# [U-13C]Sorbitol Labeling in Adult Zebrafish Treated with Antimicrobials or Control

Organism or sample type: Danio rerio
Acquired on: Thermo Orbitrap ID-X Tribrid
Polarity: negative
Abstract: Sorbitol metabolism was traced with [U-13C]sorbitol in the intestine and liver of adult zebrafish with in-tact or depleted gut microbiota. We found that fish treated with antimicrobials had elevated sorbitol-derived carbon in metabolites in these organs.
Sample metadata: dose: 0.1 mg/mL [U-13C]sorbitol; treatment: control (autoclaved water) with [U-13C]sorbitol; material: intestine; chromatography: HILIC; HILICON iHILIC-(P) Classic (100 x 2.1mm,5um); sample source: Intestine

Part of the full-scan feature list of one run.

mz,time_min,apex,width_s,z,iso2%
135.895,0.31,7.8e3,35,-,-
114.936,0.33,1.0e4,3,-,-
105.990,0.35,4.3e3,7,-,-
134.895,0.38,9.7e4,4,-,-
162.983,0.39,1.1e5,2,-,-
96.970,0.41,4.9e4,33,-,-
151.043,0.43,4.6e3,8,-,-
136.892,0.48,2.8e4,31,-,-
161.913,0.48,1.0e4,28,-,-
124.984,0.49,4.5e3,7,-,-
156.991,0.51,4.0e4,33,-,-
120.038,0.51,2.7e4,11,-,-
101.024,0.51,1.0e4,63,-,-
89.024,0.52,8.3e4,30,-,-
87.009,0.53,7.6e3,62,-,-
129.056,0.58,5.6e3,67,-,-
103.040,0.60,2.3e4,58,-,-
114.936,0.60,7.9e3,8,-,-
119.037,0.70,1.5e4,41,-,-
120.038,0.71,2.8e4,7,-,-
76.970,0.71,7.5e3,32,-,-
73.030,0.74,4.5e4,5,-,-
89.024,0.76,8.1e4,37,-,-
151.043,0.78,5.9e3,19,-,-
120.038,0.80,2.3e4,3,-,-
112.999,0.82,9.3e3,47,-,-
114.936,0.83,8.1e3,10,-,-
151.043,0.84,4.7e3,11,-,-
146.969,0.86,4.7e3,39,-,-
156.998,0.88,4.7e3,70,-,-
120.038,0.90,2.8e4,12,-,-
114.936,0.90,7.4e3,4,-,-
169.098,0.90,4.3e3,56,-,-
128.035,0.91,8.2e3,67,-,-
102.056,0.92,4.9e3,38,-,-
141.020,0.94,9.2e3,53,-,-
88.040,0.94,7.5e3,66,-,-
88.004,0.94,5.6e3,16,-,-
73.030,0.96,4.6e4,2,-,-
99.020,0.98,7.3e3,65,-,-
